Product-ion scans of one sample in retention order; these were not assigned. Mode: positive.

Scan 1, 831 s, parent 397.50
59.061   100
59.049   31
117.091   20
209.117   12
73.065   10
128.953   10
114.091   10
89.066   8
133.086   7
69.070   6
79.059   6
96.085   5
389.251   5
107.050   5
91.059   5
175.133   5
101.062   5
322.249   4
115.075   4
340.259   4

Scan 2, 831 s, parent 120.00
59.049   100
58.065   99
59.073   76
60.045   75
118.086   57
100.079   35
91.059   27
59.061   24
55.055   22
67.054   21
79.059   18
62.929   18
58.029   18
69.070   17
98.988   14
65.039   12
95.053   10
81.077   10
69.034   9
64.927   9
53.039   9
105.071   8

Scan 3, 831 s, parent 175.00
138.993   100
62.929   59
118.086   56
140.991   47
83.093   43
91.059   34
55.055   33
67.054   30
64.927   27
81.077   25
59.061   23
95.090   22
105.035   21
65.039   20
105.071   20
135.044   19
100.115   19
58.065   18
93.074   17
109.101   17
79.059   15
95.053   15

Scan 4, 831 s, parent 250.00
59.061   100
213.196   58
95.090   55
91.059   50
81.077   37
79.059   32
57.070   31
67.054   31
128.143   30
55.055   30
65.039   29
95.053   28
164.920   28
93.074   27
53.039   25
69.070   25
109.101   24
115.054   24
68.050   23
128.953   23
135.080   21
105.046   19

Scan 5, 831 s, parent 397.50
59.061   100
59.049   36
117.091   21
114.091   11
128.953   9
73.065   9
209.117   8
89.066   7
69.070   7
133.086   6
96.085   6
79.059   6
389.251   6
175.133   5
91.059   5
55.055   4

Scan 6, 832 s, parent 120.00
58.065   100
59.073   76
59.049   75
60.045   68
118.086   64
100.079   34
59.061   28
91.059   26
55.055   23
62.929   20
67.054   18
58.029   16
79.059   15
98.988   15
69.070   15
65.039   10
95.053   10
53.039   9
81.077   9
64.927   8
69.034   8
112.099   7

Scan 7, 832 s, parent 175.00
138.993   100
62.929   90
118.086   57
83.093   45
140.991   44
64.927   40
55.055   36
91.059   35
67.054   30
105.035   30
81.077   25
59.061   24
135.044   24
95.090   23
65.039   23
105.071   21
58.065   20
93.074   19
95.053   18
79.059   17
100.115   17
109.101   17

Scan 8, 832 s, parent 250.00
59.061   100
95.090   57
213.196   49
91.059   47
81.077   38
200.201   35
67.054   29
79.059   28
95.053   27
128.143   26
93.074   26
57.070   26
65.039   25
128.953   24
55.055   24
53.039   23
109.101   23
69.070   22
68.050   21
115.054   20
164.920   19
135.080   16

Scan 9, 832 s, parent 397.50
59.061   100
59.049   43
117.091   23
114.091   11
128.953   10
73.065   7
69.070   7
89.066   7
209.117   6
79.059   6
96.085   6
175.133   6
133.086   6
389.251   5
91.059   5
55.055   4
115.075   4

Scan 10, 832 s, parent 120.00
58.065   100
59.049   83
59.073   79
60.045   65
118.086   62
100.079   32
91.059   24
59.061   23
55.055   21
62.929   19
67.054   17
79.059   15
58.029   14
98.988   13
69.070   13
65.039   12
81.077   10
95.053   10
64.927   9
53.039   8
105.071   7
112.099   6

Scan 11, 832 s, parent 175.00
138.993   100
62.929   76
118.086   68
83.093   49
140.991   47
91.059   41
55.055   38
105.035   37
64.927   35
59.061   29
67.054   29
81.077   27
135.044   25
65.039   25
105.071   23
58.065   22
95.090   22
100.115   22
93.074   20
79.059   18
95.053   17
53.039   17

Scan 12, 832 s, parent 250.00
59.061   100
200.201   58
95.090   54
91.059   48
213.196   42
81.077   37
67.054   31
79.059   28
95.053   28
93.074   28
55.055   27
128.953   26
65.039   25
53.039   24
57.070   24
69.070   23
109.101   23
128.143   22
115.054   22
83.093   19
68.050   18
105.046   17

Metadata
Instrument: Q Exactive HF-X
Sample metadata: run type: blank
Project: MCOH LC-Orbitrap HRMS ESI+ WSOC Dataset
Tags: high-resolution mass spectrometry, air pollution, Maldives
